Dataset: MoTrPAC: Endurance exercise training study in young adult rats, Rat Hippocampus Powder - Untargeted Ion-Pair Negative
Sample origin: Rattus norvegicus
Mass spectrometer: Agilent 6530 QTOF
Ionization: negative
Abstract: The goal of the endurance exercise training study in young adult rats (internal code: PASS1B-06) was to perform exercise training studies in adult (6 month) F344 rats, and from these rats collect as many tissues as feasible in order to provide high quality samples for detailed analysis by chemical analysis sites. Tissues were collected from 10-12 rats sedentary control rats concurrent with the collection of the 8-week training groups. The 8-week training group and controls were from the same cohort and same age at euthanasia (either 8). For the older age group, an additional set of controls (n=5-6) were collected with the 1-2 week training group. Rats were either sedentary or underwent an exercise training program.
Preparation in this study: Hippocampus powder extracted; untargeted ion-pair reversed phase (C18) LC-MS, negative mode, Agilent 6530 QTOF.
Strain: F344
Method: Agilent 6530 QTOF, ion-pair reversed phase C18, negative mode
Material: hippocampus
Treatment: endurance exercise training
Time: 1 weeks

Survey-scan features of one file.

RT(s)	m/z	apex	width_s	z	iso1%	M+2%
558	322.045	1.7e3	7	-	-	-
558	815.105	1.7e3	4	-	-	-
558	960.205	1.7e3	6	-	-	-
558	982.187	1.3e3	5	1	80	-
559	711.029	3.5e3	5	-	-	-
559	61.990	2.5e3	6	-	-	-
559	717.123	2.2e3	5	-	-	-
559	711.103	1.2e3	5	-	-	-
559	951.134	1.2e3	5	-	-	-
559	648.034	1.1e3	4	-	-	-
560	1197.049	2.6e3	7	-	-	-
560	798.066	1.6e3	5	-	-	-
560	912.111	1.6e3	12	-	-	-
560	934.095	1.4e3	8	1	50	-
560	650.028	1.3e3	4	-	-	-
560	1191.033	1.2e3	7	-	-	-
561	1177.198	2.1e3	9	1	57	-
561	1169.054	1.2e3	6	-	-	-
561	691.050	1.1e3	5	-	-	-
561	663.017	9.5e2	4	-	-	-
562	133.014	2.2e3	4	-	-	-
562	1054.021	1.5e3	6	-	-	-
563	664.972	1.5e3	6	-	-	-
563	810.168	1.4e3	4	-	-	-
563	1003.071	1.1e3	12	-	-	-
564	1023.116	2.6e3	9	-	-	-
564	778.043	2.3e3	7	-	-	-
564	823.082	2.0e3	5	-	-	-
564	982.090	1.5e3	7	-	-	-
565	819.072	3.0e3	8	-	-	-
565	643.116	2.4e3	7	1	27	-
565	589.035	1.2e3	11	-	-	-
565	800.038	1.1e3	4	-	-	-
565	975.102	1.1e3	7	-	-	-
565	997.095	9.3e2	9	-	-	-
566	841.060	1.8e3	6	-	-	-
567	535.038	3.6e3	7	1	23	-
567	994.117	2.0e3	8	1	43	36
567	1016.097	1.7e3	7	-	-	-
567	976.115	1.6e3	11	-	-	-
567	890.135	1.2e3	4	1	57	-
567	614.134	1.2e3	6	-	-	-
567	913.112	1.0e3	10	-	-	-
567	837.042	9.4e2	7	-	-	-
567	1036.318	9.1e2	6	-	-	-
568	931.160	2.2e3	5	1	40	-
568	742.113	2.1e3	7	-	-	-
568	732.069	1.6e3	7	1	24	-
568	954.132	1.5e3	8	1	45	-
568	1038.084	1.5e3	8	1	44	-
568	544.085	8.8e2	9	-	-	-
569	302.100	3.8e3	6	-	-	-
569	546.108	9.6e2	9	-	-	-
570	521.106	3.2e3	11	1	35	-
570	782.141	3.1e3	12	1	42	-
570	499.129	2.9e3	6	-	-	-
570	346.056	2.6e3	13	-	-	-
570	580.057	2.0e3	9	1	33	60
570	1044.099	1.3e3	8	-	-	-
570	477.148	9.9e2	5	-	-	-
571	1095.043	3.4e3	12	1	42	-
571	543.086	1.9e3	10	-	-	-
571	740.118	1.9e3	7	1	42	-
571	387.043	1.8e3	14	-	-	-
571	718.139	1.5e3	6	-	-	-
571	702.090	9.0e2	7	-	-	-
572	1000.111	3.6e3	5	-	-	-
572	415.035	3.1e3	7	-	-	-
572	937.147	1.6e3	5	-	-	-
572	1026.097	1.6e3	6	1	41	-
572	676.091	1.4e3	12	-	-	-
572	759.112	1.4e3	11	1	44	-
572	130.051	1.3e3	12	-	-	-
572	915.168	1.2e3	5	-	-	-
572	1016.080	1.1e3	4	-	-	-
572	491.029	1.0e3	6	-	-	-
572	1156.158	9.6e2	4	-	-	-
572	602.040	9.3e2	8	-	-	-
573	1022.096	4.2e3	3	-	-	-
573	1004.116	3.5e3	6	-	-	-
573	686.123	3.1e3	7	1	47	14
573	1028.107	2.7e3	7	1	46	23
573	612.065	2.5e3	8	-	-	-
573	688.058	1.4e3	8	-	-	-
573	1126.078	1.3e3	7	-	-	-
573	505.061	1.3e3	9	-	-	-
573	831.074	1.3e3	5	-	-	-
573	907.072	1.2e3	6	-	-	-
573	409.022	9.8e2	10	-	-	-
573	1197.138	8.9e2	11	-	-	-
574	653.079	2.3e3	5	-	-	-
574	88.040	1.6e3	4	-	-	-
574	1177.153	1.5e3	6	-	-	-
574	273.966	1.0e3	6	-	-	-
574	540.054	1.0e3	5	-	-	-
575	456.048	2.7e3	5	1	29	-
575	673.051	1.3e3	5	-	-	-
575	478.032	1.3e3	6	-	-	-
575	610.056	1.2e3	7	-	-	-
576	675.059	1.5e3	6	-	-	-
576	697.041	1.3e3	5	-	-	-
577	777.076	3.5e3	5	1	30	-
577	1147.146	1.7e3	4	-	-	-
577	996.082	1.2e3	5	-	-	-
577	404.149	1.1e3	5	-	-	-
577	974.106	1.1e3	7	-	-	-
577	467.088	1.0e3	6	-	-	-
578	755.094	3.9e3	6	1	45	-
578	961.082	1.6e3	6	-	-	-
578	1169.123	1.4e3	4	-	-	-
578	862.058	1.2e3	4	-	-	-
578	906.127	1.2e3	8	-	-	-
578	884.140	1.1e3	7	-	-	-
578	1170.211	9.8e2	4	-	-	-
579	665.022	2.9e3	9	-	-	-
579	1106.072	1.8e3	5	1	37	-
579	792.127	1.4e3	14	-	-	-
579	917.124	1.3e3	6	-	-	-
579	1177.069	1.2e3	4	-	-	-
579	799.056	1.2e3	5	-	-	-
579	576.074	1.1e3	6	-	-	-
579	927.111	9.2e2	8	1	88	-
580	810.049	3.8e3	5	1	33	27
580	834.088	3.1e3	6	1	33	-
580	687.050	3.1e3	7	-	-	-
580	382.100	3.0e3	7	1	24	-
580	856.071	2.2e3	6	-	-	-
580	1183.080	2.1e3	6	1	70	-
580	1084.091	2.0e3	6	1	33	-
580	878.049	1.8e3	5	-	-	-
580	832.034	1.7e3	6	1	31	-
580	963.153	1.6e3	5	-	-	-
580	662.050	1.3e3	6	-	-	-
580	682.128	1.1e3	16	-	-	-
580	750.003	1.0e3	7	-	-	-
581	1045.053	3.8e3	5	1	30	16
581	135.030	3.1e3	8	-	-	-
581	718.042	2.6e3	6	-	-	-
581	939.105	1.6e3	6	-	-	-
581	1130.075	1.5e3	9	1	78	-
581	1067.034	1.4e3	5	-	-	-
581	497.102	1.2e3	7	-	-	-
581	138.971	1.2e3	4	-	-	-
581	1041.044	1.2e3	6	-	-	-
581	1061.024	8.8e2	4	1	102	-
582	672.021	2.8e3	6	-	-	-
582	801.080	1.6e3	5	-	-	-
582	146.967	1.6e3	9	-	-	-
582	694.003	1.4e3	6	-	-	-
582	740.026	1.2e3	5	-	-	-
582	526.996	1.2e3	8	-	-	-
582	823.058	1.1e3	5	-	-	-
582	591.095	1.0e3	7	-	-	-
582	1152.049	8.9e2	7	-	-	-
583	962.069	3.4e3	6	1	52	-
583	984.042	2.4e3	5	-	-	-
583	929.008	2.2e3	6	1	48	-
583	443.018	1.9e3	9	-	-	-
583	1006.034	1.3e3	4	-	-	-
583	661.026	8.8e2	8	-	-	-
584	678.097	3.6e3	5	1	20	-
584	868.002	3.2e3	5	-	-	-
584	632.995	1.1e3	4	-	-	-
584	548.978	1.1e3	6	-	-	-
585	402.995	3.8e3	7	-	-	-
585	504.077	2.7e3	6	1	32	-
585	463.999	2.0e3	8	-	-	-
585	806.997	1.6e3	6	-	-	-
585	889.983	1.5e3	5	-	-	-
585	628.012	9.5e2	4	-	-	-
585	950.982	9.4e2	8	-	-	-
585	850.963	8.7e2	4	-	-	-
586	59.015	2.4e3	8	-	-	-
586	381.985	1.9e3	4	-	-	-
586	184.986	1.0e3	4	-	-	-
587	1185.091	2.2e3	6	1	46	-
587	195.992	1.9e3	8	-	-	-
587	827.044	1.8e3	7	1	36	-
587	369.276	1.5e3	8	-	-	-
587	137.038	1.3e3	4	-	-	-
587	939.070	1.1e3	5	-	-	-
587	1146.071	1.0e3	4	-	-	-
587	708.142	9.4e2	8	-	-	-
588	620.020	3.2e3	8	1	38	-
588	529.122	1.5e3	6	-	-	-
588	539.984	1.2e3	7	-	-	-
588	928.063	1.1e3	4	-	-	-
588	119.035	1.0e3	15	-	-	-
589	862.019	3.9e3	5	1	30	20
589	605.108	3.0e3	6	-	-	-
589	306.077	2.7e3	6	-	-	-
589	959.982	2.4e3	5	1	32	-
589	938.003	1.3e3	4	-	-	-
589	709.113	1.3e3	6	-	-	-
589	627.091	9.3e2	4	-	-	-
590	904.016	2.7e3	4	-	-	-
590	696.143	2.5e3	10	-	-	-
590	806.048	2.4e3	4	-	-	-
590	1180.027	1.3e3	7	1	49	-
590	514.038	9.9e2	14	-	-	-
591	194.928	3.4e3	7	-	-	-
591	1146.046	3.2e3	4	1	44	25
591	1107.141	2.3e3	5	1	45	-
591	1104.047	1.6e3	5	1	51	-
591	1068.121	1.6e3	3	-	-	-
591	771.078	1.4e3	4	-	-	-
591	1129.118	1.1e3	6	-	-	-
592	96.961	3.5e3	8	-	-	-
592	798.933	2.8e3	5	-	-	-
592	641.205	2.5e3	6	-	-	-
592	820.917	1.8e3	5	-	-	-
592	768.101	1.7e3	5	-	-	-
592	1042.056	1.6e3	7	-	-	-
592	1064.042	1.3e3	4	-	-	-
592	1045.138	1.3e3	4	-	-	-
592	1070.055	1.3e3	6	-	-	-
592	1102.078	1.1e3	4	-	-	-
592	540.054	1.1e3	12	-	-	-
592	847.136	1.1e3	5	-	-	-
593	885.968	2.5e3	5	-	-	-
593	782.014	2.4e3	11	-	-	-
593	436.956	1.9e3	5	-	-	-
593	1084.926	1.7e3	6	-	-	-
593	907.953	1.6e3	5	-	-	-
593	1135.108	1.6e3	6	-	-	-
593	1169.095	1.2e3	5	1	49	-
593	662.102	1.1e3	4	-	-	-
593	1002.099	9.3e2	5	-	-	-
594	722.948	4.0e3	7	1	20	-
594	523.990	2.6e3	10	-	-	-
594	716.936	1.5e3	7	-	-	-
594	1056.931	1.4e3	5	-	-	-
594	1165.959	1.2e3	8	-	-	-
594	934.063	9.9e2	6	-	-	-
595	720.012	3.0e3	6	1	22	-
595	912.075	2.7e3	6	1	38	-
595	1171.962	1.8e3	8	1	42	-
595	685.004	1.1e3	5	-	-	-
595	594.063	9.5e2	6	-	-	-
595	1169.024	9.1e2	8	-	-	-
596	803.971	2.2e3	7	-	-	-
596	1143.968	2.2e3	6	1	36	-
596	905.962	1.5e3	6	-	-	-
596	772.037	1.4e3	6	-	-	-
596	681.070	1.4e3	7	-	-	-
596	449.007	9.8e2	7	-	-	-
596	612.010	9.3e2	17	-	-	-
597	708.996	4.2e3	5	-	-	-
597	999.109	4.1e3	6	1	42	-
597	868.070	2.0e3	7	-	-	-
597	807.045	2.0e3	8	1	33	-
597	369.000	1.9e3	5	-	-	-
597	1070.974	1.9e3	6	-	-	-
597	532.982	1.5e3	16	-	-	-
597	869.048	1.4e3	10	1	50	-
597	826.035	1.3e3	4	-	-	-
597	1092.959	9.7e2	6	-	-	-
597	739.003	9.5e2	7	-	-	-
598	1158.004	3.2e3	5	1	26	-
598	530.007	2.1e3	12	-	-	-
598	730.974	1.8e3	6	-	-	-
598	831.962	1.6e3	10	-	-	-
598	1136.026	1.5e3	5	-	-	-
598	1022.951	1.4e3	5	-	-	-
598	1021.085	1.3e3	9	-	-	-
598	441.042	1.2e3	7	-	-	-
598	773.084	1.0e3	12	-	-	-
599	769.989	4.1e3	6	1	22	-
599	1109.984	3.9e3	6	-	-	-
599	693.000	3.5e3	6	1	24	-
599	1088.001	3.4e3	5	-	-	-
599	1175.035	3.0e3	6	1	54	30
599	818.011	2.9e3	5	-	-	-
599	1142.008	2.0e3	7	1	52	-
599	1131.967	1.9e3	4	-	-	-
599	918.996	1.7e3	9	1	41	-
599	980.930	1.7e3	6	1	32	-
599	1120.027	1.7e3	6	-	-	-
599	682.954	1.7e3	5	-	-	-
599	891.007	1.6e3	7	-	-	-
599	1179.987	1.6e3	7	-	-	-
599	697.181	1.5e3	6	-	-	-
599	912.986	1.4e3	9	-	-	-
599	891.896	1.2e3	10	1	61	92
599	978.928	1.0e3	6	-	-	-
599	839.988	9.6e2	4	-	-	-
599	986.097	9.6e2	4	-	-	-
600	1197.021	2.7e3	6	1	52	-
600	802.016	2.2e3	6	-	-	-
600	674.988	1.4e3	6	-	-	-
600	791.973	1.3e3	6	-	-	-
600	670.961	1.2e3	11	-	-	-
600	1124.002	1.1e3	4	-	-	-
600	552.997	1.0e3	9	-	-	-
600	823.998	1.0e3	5	-	-	-
600	1145.974	8.9e2	7	-	-	-
600	320.980	8.9e2	4	-	-	-
601	405.028	2.6e3	5	-	-	-
601	662.013	2.1e3	8	1	59	-
601	1023.990	1.3e3	4	-	-	-
601	683.215	9.8e2	7	-	-	-
602	485.102	1.3e3	13	-	-	-
602	674.083	1.3e3	10	1	53	-
602	673.970	1.1e3	5	-	-	-
602	518.084	1.0e3	9	-	-	-
605	604.107	1.7e3	6	1	56	28
606	662.158	3.3e3	7	1	24	-
606	720.145	3.3e3	7	1	26	-
606	916.212	1.1e3	7	-	-	-
611	1127.995	1.0e3	5	-	-	-
612	766.019	2.7e3	7	-	-	-
612	761.581	2.0e3	23	-	-	-
612	912.201	1.3e3	5	-	-	-
612	867.965	1.3e3	9	-	-	-
612	744.128	1.1e3	7	-	-	-
613	722.950	2.9e3	6	-	-	-
613	404.131	2.4e3	7	1	25	-
613	1062.944	1.8e3	6	1	40	-
613	1040.963	1.7e3	5	-	-	-
613	845.983	1.4e3	9	-	-	-
613	1084.925	1.4e3	4	-	-	-
613	744.929	1.4e3	6	-	-	-
613	1018.979	1.3e3	6	-	-	-
613	426.112	1.2e3	5	-	-	-
613	911.927	9.7e2	5	-	-	-
613	914.882	9.5e2	8	-	-	-
613	572.202	8.9e2	6	-	-	-
614	338.989	1.7e3	9	-	-	-
614	766.107	1.2e3	5	-	-	-
614	360.970	9.6e2	10	-	-	-
615	762.166	2.0e3	8	1	44	-
615	889.947	1.0e3	10	-	-	-
615	767.018	9.6e2	9	-	-	-
616	803.838	1.1e3	22	-	-	-
616	765.555	9.0e2	13	-	-	-
617	726.170	2.5e3	6	1	34	-
617	217.065	2.1e3	5	-	-	-
617	435.136	1.7e3	4	-	-	-
617	457.118	1.3e3	4	-	-	-
617	762.084	1.3e3	4	2	75	-
617	689.158	1.1e3	7	-	-	-
617	690.162	1.1e3	5	-	-	-
618	422.087	3.9e3	7	1	22	-
618	1093.195	1.6e3	6	1	51	-
618	527.970	1.6e3	17	-	-	-
618	444.069	1.3e3	6	-	-	-
618	302.043	1.2e3	7	-	-	-
618	633.125	1.1e3	14	-	-	-
619	466.050	9.7e2	6	-	-	-
620	61.989	4.0e3	18	-	-	-
620	1071.215	2.1e3	8	1	67	34
620	734.159	1.6e3	15	-	-	-
620	764.555	1.1e3	18	-	-	-
620	130.944	9.1e2	6	-	-	-
621	909.378	2.2e3	8	1	63	-
621	506.990	9.8e2	14	-	-	-
621	785.161	9.3e2	8	-	-	-
622	683.166	1.5e3	10	-	-	-
622	733.091	8.8e2	7	-	-	-
623	711.109	2.5e3	4	1	59	36
623	572.217	1.7e3	6	-	-	-
623	854.042	1.7e3	8	-	-	-
623	774.076	1.4e3	9	1	49	-
623	802.060	1.3e3	11	-	-	-
623	853.164	1.0e3	10	-	-	-
623	119.036	9.8e2	5	-	-	-
623	937.217	9.4e2	7	-	-	-
623	796.056	9.4e2	7	-	-	-
624	752.094	3.9e3	7	1	26	-
624	1043.158	2.6e3	7	1	47	-
624	717.085	2.4e3	6	1	42	-
624	665.063	2.1e3	8	-	-	-
624	963.196	2.0e3	6	1	48	-
624	550.108	1.6e3	6	-	-	-
624	1100.150	1.4e3	7	-	-	-
624	1065.138	1.4e3	7	1	44	-
624	985.179	1.2e3	5	-	-	-
624	870.039	1.0e3	5	-	-	-
624	338.989	1.0e3	7	-	-	-
624	780.081	9.9e2	8	-	-	-
624	442.016	9.7e2	13	-	-	-
625	347.049	3.9e3	7	-	-	-
625	289.068	3.8e3	4	-	-	-
625	667.106	3.7e3	6	1	29	-
625	410.044	3.7e3	5	-	-	-
625	1015.163	3.6e3	7	1	38	17
625	388.061	3.5e3	6	-	-	-
625	1078.166	3.5e3	7	1	38	22
625	128.036	2.9e3	5	-	-	-
625	941.214	2.7e3	6	1	64	-
625	730.112	2.4e3	7	1	41	-
625	643.080	2.2e3	6	-	-	-
625	1180.119	2.2e3	7	1	46	-
625	146.046	2.1e3	5	-	-	-
625	933.245	1.9e3	5	1	58	-
625	637.122	1.9e3	6	1	53	-
625	689.091	1.8e3	6	-	-	-
625	862.367	1.6e3	5	-	-	-
625	401.057	1.5e3	5	-	-	-
625	976.218	1.4e3	7	-	-	-
